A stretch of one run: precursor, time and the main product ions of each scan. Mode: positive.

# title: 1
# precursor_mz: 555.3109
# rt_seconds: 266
#MZ | int (%)
233.1621 | 100
120.0797 | 78
261.1561 | 55
295.1614 | 31
86.0964 | 29
182.0790 | 17
234.1646 | 15
199.1780 | 13
262.1593 | 10
121.0832 | 7
136.0737 | 6
296.1648 | 6
227.1738 | 5
374.2391 | 3
165.0530 | 3
183.0820 | 2
87.0991 | 2
200.1834 | 1
263.1621 | 1
249.1562 | 1
375.2419 | 1
418.2235 | 1

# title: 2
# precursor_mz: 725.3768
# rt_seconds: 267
#MZ | int (%)
263.1356 | 100
201.1210 | 61
300.1879 | 57
426.1968 | 26
173.1265 | 19
264.1387 | 17
301.1911 | 10
463.2490 | 10
136.0741 | 10
427.2003 | 7
202.1239 | 6
261.1201 | 5
255.1669 | 4
235.1410 | 4
435.2548 | 4
233.1254 | 4
464.2517 | 3
725.3765 | 3
70.0662 | 3
72.0817 | 2
174.1291 | 2
265.1410 | 2

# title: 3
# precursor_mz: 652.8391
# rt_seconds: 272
#MZ | int (%)
230.1105 | 100
201.1210 | 35
300.1878 | 23
173.1265 | 20
213.0842 | 13
231.1135 | 12
585.3327 | 12
613.3259 | 10
403.1922 | 8
346.1718 | 8
217.1302 | 7
136.0739 | 6
245.1253 | 6
183.1473 | 6
133.0594 | 6
614.3297 | 5
341.2146 | 5
500.2440 | 5
70.0662 | 5
301.1902 | 4
202.1239 | 4
586.3357 | 4

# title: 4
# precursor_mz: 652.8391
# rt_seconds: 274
#MZ | int (%)
230.1105 | 100
201.1214 | 41
173.1256 | 27
300.1889 | 22
213.0846 | 12
613.3268 | 12
231.1131 | 11
346.1732 | 11
585.3345 | 10
245.1254 | 9
403.1930 | 8
183.1467 | 8
217.1303 | 8
70.0659 | 7
133.0593 | 7
328.1620 | 7
136.0746 | 6
341.2143 | 5
500.2442 | 5
202.1240 | 5
301.1856 | 5
586.3328 | 5

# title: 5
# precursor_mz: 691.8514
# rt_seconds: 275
#MZ | int (%)
120.0797 | 100
301.1552 | 71
414.7003 | 54
86.0973 | 42
379.1824 | 39
295.1622 | 38
415.2014 | 34
315.1542 | 29
488.2290 | 27
419.1683 | 26
379.6808 | 26
351.1981 | 24
629.3046 | 24
685.8418 | 23
136.0744 | 23
165.0536 | 22
279.1320 | 22
183.1474 | 21
182.0821 | 19
488.7314 | 16
211.1413 | 16
244.1348 | 15

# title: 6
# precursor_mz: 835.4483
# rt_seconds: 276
#MZ | int (%)
292.1255 | 100
136.0742 | 66
229.1522 | 59
421.1661 | 57
181.0954 | 46
835.4509 | 40
624.8688 | 29
169.1319 | 22
197.1261 | 20
275.1006 | 20
625.3710 | 19
293.1293 | 16
422.1718 | 14
258.1065 | 12
730.3682 | 10
617.2836 | 10
310.2086 | 9
689.3895 | 9
625.8729 | 9
264.1309 | 8
686.3865 | 8
230.1567 | 7

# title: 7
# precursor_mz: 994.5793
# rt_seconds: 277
#MZ | int (%)
766.4354 | 100
994.5796 | 98
653.3531 | 74
566.3225 | 67
453.2404 | 65
767.4382 | 45
794.4668 | 44
340.1573 | 43
748.4256 | 39
635.3431 | 35
749.4179 | 32
654.3560 | 27
636.3352 | 23
567.3254 | 21
795.4689 | 19
226.1159 | 18
540.2708 | 17
425.2458 | 16
454.2429 | 16
738.4417 | 13
522.2604 | 12
750.4175 | 11

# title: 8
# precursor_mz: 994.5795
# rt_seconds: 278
#MZ | int (%)
766.4357 | 100
994.5794 | 92
453.2405 | 78
653.3536 | 76
566.3229 | 72
340.1577 | 51
767.4385 | 44
794.4665 | 42
748.4257 | 40
635.3431 | 36
749.4181 | 32
654.3569 | 27
636.3349 | 24
567.3252 | 22
226.1158 | 20
540.2709 | 20
425.2456 | 19
795.4701 | 18
454.2433 | 18
738.4402 | 13
522.2606 | 13
538.3282 | 12

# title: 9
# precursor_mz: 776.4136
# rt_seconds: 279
#MZ | int (%)
245.1103 | 100
583.3167 | 40
725.4094 | 25
230.1107 | 21
296.1934 | 18
584.3197 | 16
331.1574 | 16
455.2598 | 14
246.1137 | 14
707.3989 | 12
626.3431 | 12
342.1773 | 10
395.2612 | 10
726.4124 | 10
197.1262 | 9
355.1566 | 8
472.2860 | 8
397.2404 | 7
608.3325 | 7
496.3071 | 6
555.3221 | 6
708.3989 | 6

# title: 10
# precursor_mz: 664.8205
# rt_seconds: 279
#MZ | int (%)
229.1523 | 100
340.1574 | 83
227.1001 | 58
453.2403 | 55
226.1153 | 36
471.2152 | 34
173.1260 | 33
378.1974 | 33
622.3145 | 25
166.0852 | 25
120.0795 | 24
279.1666 | 24
566.3231 | 23
307.1606 | 22
265.1515 | 21
348.1906 | 21
653.3531 | 21
199.1049 | 19
245.1223 | 19
592.3010 | 19
217.1313 | 19
425.2461 | 16

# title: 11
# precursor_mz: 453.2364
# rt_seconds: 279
#MZ | int (%)
120.0796 | 100
217.1313 | 89
227.1001 | 80
245.1254 | 55
166.0841 | 45
199.1041 | 35
326.1670 | 18
143.1164 | 15
171.1110 | 14
70.0666 | 14
169.0950 | 12
268.1628 | 12
72.0828 | 10
218.1367 | 9
121.0835 | 9
298.1603 | 8
246.1297 | 7
374.1658 | 7
197.1239 | 6
228.1013 | 6
265.1505 | 5
201.1213 | 5

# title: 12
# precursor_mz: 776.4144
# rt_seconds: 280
#MZ | int (%)
245.1103 | 100
583.3170 | 37
230.1112 | 25
296.1932 | 19
725.4095 | 18
331.1568 | 15
455.2604 | 14
197.1259 | 13
584.3197 | 12
246.1131 | 12
342.1774 | 12
626.3428 | 11
395.2613 | 10
707.3984 | 10
726.4122 | 8
397.2401 | 8
298.1733 | 7
472.2859 | 7
355.1567 | 7
169.1314 | 6
427.2654 | 6
608.3323 | 6

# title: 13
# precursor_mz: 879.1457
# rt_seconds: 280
#MZ | int (%)
230.1109 | 100
331.1568 | 62
296.1934 | 55
197.1261 | 36
583.3174 | 29
395.2598 | 26
226.1511 | 25
701.4113 | 24
725.4103 | 18
119.0802 | 17
169.1315 | 17
397.2413 | 17
455.2612 | 15
496.3064 | 15
342.1777 | 14
707.3953 | 14
199.1049 | 14
377.1995 | 13
227.0985 | 12
664.3582 | 12
298.1725 | 11
702.4128 | 11

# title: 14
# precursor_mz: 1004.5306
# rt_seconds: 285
#MZ | int (%)
491.2432 | 100
735.3605 | 95
1004.5302 | 79
736.3633 | 43
806.3962 | 30
326.1666 | 29
492.2462 | 27
227.0994 | 22
839.4536 | 19
570.2842 | 19
471.2173 | 16
514.2949 | 16
807.3990 | 14
245.1249 | 11
737.3663 | 11
217.1305 | 10
840.4568 | 10
740.3871 | 10
486.3004 | 9
367.2291 | 8
316.1610 | 8
270.1772 | 8

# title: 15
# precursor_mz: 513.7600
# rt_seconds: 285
#MZ | int (%)
171.1470 | 100
199.1416 | 54
120.0796 | 39
375.6728 | 36
227.0992 | 22
72.0817 | 21
217.1299 | 19
166.0840 | 17
511.2102 | 15
326.1418 | 14
334.1563 | 13
172.1503 | 13
389.6727 | 13
376.1752 | 13
245.1261 | 12
465.2029 | 12
199.1045 | 12
379.1732 | 10
398.6757 | 9
472.2117 | 8
366.1585 | 8
200.1444 | 7

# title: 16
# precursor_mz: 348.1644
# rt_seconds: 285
#MZ | int (%)
326.1394 | 100
120.0795 | 64
285.1234 | 20
72.0814 | 19
317.1345 | 17
221.0914 | 16
262.1179 | 15
319.0925 | 14
341.1427 | 14
222.0989 | 13
171.0756 | 12
340.1368 | 10
284.1293 | 10
235.0880 | 9
275.1231 | 9
230.0952 | 8
301.0825 | 8
103.0537 | 8
228.1001 | 7
121.0827 | 7
244.0960 | 6
303.1405 | 6

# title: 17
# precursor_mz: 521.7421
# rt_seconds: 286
#MZ | int (%)
375.6730 | 100
376.1751 | 44
334.1555 | 34
389.6702 | 32
521.7429 | 27
398.6766 | 23
120.0793 | 20
448.2114 | 20
334.6566 | 18
390.1730 | 18
311.1522 | 17
448.7119 | 14
399.1772 | 13
376.6773 | 11
326.1400 | 11
325.1527 | 11
171.1475 | 7
425.2039 | 7
324.6566 | 6
166.0850 | 6
366.6701 | 6
72.0813 | 6

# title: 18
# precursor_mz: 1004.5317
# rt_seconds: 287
#MZ | int (%)
491.2440 | 100
735.3610 | 81
1004.5304 | 57
736.3643 | 36
326.1669 | 32
492.2465 | 26
806.3962 | 25
227.0998 | 25
570.2850 | 18
471.2175 | 15
514.2954 | 15
839.4541 | 15
245.1254 | 12
807.4001 | 11
217.1306 | 11
367.2297 | 9
270.1781 | 8
737.3680 | 8
740.3875 | 8
486.3012 | 8
316.1614 | 8
840.4580 | 7

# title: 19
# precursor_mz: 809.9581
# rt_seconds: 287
#MZ | int (%)
169.1314 | 100
230.1104 | 85
258.1045 | 80
197.1260 | 66
681.4092 | 65
809.9584 | 64
681.9120 | 61
342.2357 | 60
801.4543 | 47
240.0945 | 42
437.1977 | 41
800.9528 | 40
338.1324 | 33
212.1005 | 32
211.1414 | 31
355.1569 | 30
183.1469 | 29
682.4119 | 27
310.2082 | 27
409.2027 | 26
801.9528 | 25
454.2243 | 23

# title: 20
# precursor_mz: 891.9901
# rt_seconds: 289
#MZ | int (%)
891.9900 | 100
292.1256 | 100
421.1669 | 69
136.0742 | 66
342.2344 | 42
181.0950 | 41
681.4093 | 35
681.9108 | 27
169.1317 | 22
197.1261 | 21
730.3683 | 20
275.0988 | 19
211.1417 | 18
183.1469 | 16
293.1288 | 16
422.1700 | 15
258.1053 | 15
617.2844 | 14
310.2076 | 12
682.4122 | 11
264.1312 | 11
745.9294 | 11

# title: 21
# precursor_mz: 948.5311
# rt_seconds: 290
#MZ | int (%)
948.5303 | 100
647.3318 | 75
292.1248 | 71
229.1521 | 70
227.1722 | 66
939.5264 | 65
136.0741 | 64
421.1668 | 60
199.1788 | 41
518.2905 | 37
258.1060 | 31
940.5308 | 27
390.2343 | 27
534.2479 | 26
648.3336 | 23
624.8691 | 23
882.5068 | 22
181.0956 | 18
686.3893 | 17
407.2592 | 17
834.9499 | 16
405.2094 | 15

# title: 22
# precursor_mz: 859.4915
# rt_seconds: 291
#MZ | int (%)
859.4918 | 100
258.1057 | 51
730.9431 | 47
850.9879 | 45
230.1111 | 43
731.4442 | 42
169.1318 | 41
850.4866 | 39
197.1263 | 31
441.3021 | 29
437.1987 | 27
851.4885 | 26
615.8637 | 25
731.9459 | 23
231.1676 | 22
240.0952 | 21
567.3076 | 19
616.3648 | 18
454.2245 | 18
409.2041 | 17
338.1309 | 17
310.2086 | 17

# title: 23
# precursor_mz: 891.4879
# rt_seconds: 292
#MZ | int (%)
292.1257 | 100
136.0742 | 60
421.1672 | 58
891.4909 | 51
878.4620 | 40
342.2345 | 39
169.1325 | 32
181.0953 | 32
197.1253 | 26
889.4567 | 26
681.9102 | 24
681.4120 | 24
878.9630 | 23
293.1259 | 21
422.1709 | 21
889.9559 | 20
617.2859 | 17
258.1053 | 17
730.3701 | 16
183.1498 | 16
275.0987 | 13
310.2097 | 13

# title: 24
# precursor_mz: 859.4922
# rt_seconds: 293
#MZ | int (%)
859.4915 | 100
258.1054 | 65
169.1319 | 57
230.1109 | 56
730.9424 | 53
731.4442 | 47
850.9877 | 47
850.4863 | 46
197.1264 | 42
441.3013 | 35
437.1992 | 33
231.1676 | 32
615.8637 | 31
851.4895 | 30
240.0948 | 29
731.9462 | 26
616.3649 | 23
338.1312 | 23
567.3066 | 22
409.2034 | 22
212.1005 | 22
310.2088 | 22

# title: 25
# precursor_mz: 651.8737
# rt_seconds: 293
#MZ | int (%)
251.1473 | 100
364.2304 | 88
188.0686 | 74
292.1259 | 71
205.0948 | 62
574.3642 | 55
211.1419 | 48
376.1929 | 29
183.1472 | 24
159.0903 | 23
402.1725 | 22
575.3662 | 21
365.2336 | 21
421.2766 | 20
336.2117 | 19
223.1525 | 17
310.2089 | 17
234.1201 | 17
228.1315 | 16
252.1501 | 16
166.0595 | 15
420.1817 | 12

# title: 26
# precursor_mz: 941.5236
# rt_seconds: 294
#MZ | int (%)
941.5234 | 100
292.1256 | 70
421.1668 | 54
136.0743 | 42
181.0951 | 26
441.3019 | 24
730.9426 | 23
730.3672 | 19
731.4438 | 18
825.9417 | 15
826.4434 | 14
882.4833 | 13
197.1262 | 13
231.1677 | 13
169.1318 | 13
882.9852 | 12
617.2854 | 12
275.0994 | 12
422.1696 | 11
615.8630 | 11
211.1415 | 11
293.1284 | 11

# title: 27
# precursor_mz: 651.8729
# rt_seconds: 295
#MZ | int (%)
251.1476 | 100
188.0689 | 90
364.2303 | 81
205.0941 | 66
211.1414 | 61
574.3618 | 60
292.1254 | 60
159.0902 | 31
421.2751 | 25
183.1480 | 25
376.1942 | 23
365.2325 | 21
575.3668 | 21
234.1221 | 20
402.1724 | 20
310.2081 | 18
136.0743 | 17
223.1509 | 16
252.1496 | 15
227.1005 | 15
336.2144 | 14
166.0605 | 12

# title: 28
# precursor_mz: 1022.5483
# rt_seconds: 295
#MZ | int (%)
529.1876 | 100
995.5330 | 81
499.1770 | 81
995.0311 | 74
996.0365 | 58
400.1458 | 51
441.3017 | 49
370.1343 | 44
980.0291 | 41
1022.5471 | 40
996.5373 | 40
980.5311 | 40
730.9397 | 39
547.1943 | 35
731.4438 | 33
511.1762 | 29
211.1420 | 29
981.0294 | 29
1013.0407 | 28
418.1564 | 28
280.1136 | 28
382.1320 | 28

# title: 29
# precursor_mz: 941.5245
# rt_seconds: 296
#MZ | int (%)
941.5240 | 100
292.1259 | 79
421.1670 | 60
136.0744 | 48
181.0952 | 29
441.3025 | 27
730.9435 | 25
730.3680 | 20
731.4450 | 18
197.1265 | 15
169.1318 | 15
825.9429 | 15
617.2857 | 14
826.4444 | 14
231.1676 | 14
882.4840 | 14
422.1705 | 13
615.8632 | 13
275.0998 | 13
882.9850 | 12
211.1418 | 12
293.1286 | 11

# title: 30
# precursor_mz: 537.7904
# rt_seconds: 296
#MZ | int (%)
142.1213 | 100
340.2197 | 48
269.1833 | 32
241.1884 | 29
227.1003 | 29
120.0799 | 27
217.1317 | 20
245.1253 | 17
199.1057 | 14
166.0845 | 14
471.2187 | 13
341.2215 | 11
316.1620 | 10
169.0957 | 9
143.1240 | 9
265.1524 | 6
70.0665 | 6
270.1869 | 5
242.1910 | 5
472.2208 | 5
72.0817 | 4
443.2230 | 4

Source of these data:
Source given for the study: food metagenome
Acquired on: maXis
Study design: Grain, plant, animal-feed and complex food samples from the Global FoodOmics project were profiled by untargeted LC-MS/MS. The design is a survey of many different foods with no intervention.
Sample: food description: herbed goat cheese; material: Cheese_goat_soft_not_bloomy; method: C18 RP-UHPLC, positive mode LC-MS/MS, Bruker maXis Impact; extract: ethanol
Dataset: GFOP - Food - Plate22 grain complex
Repository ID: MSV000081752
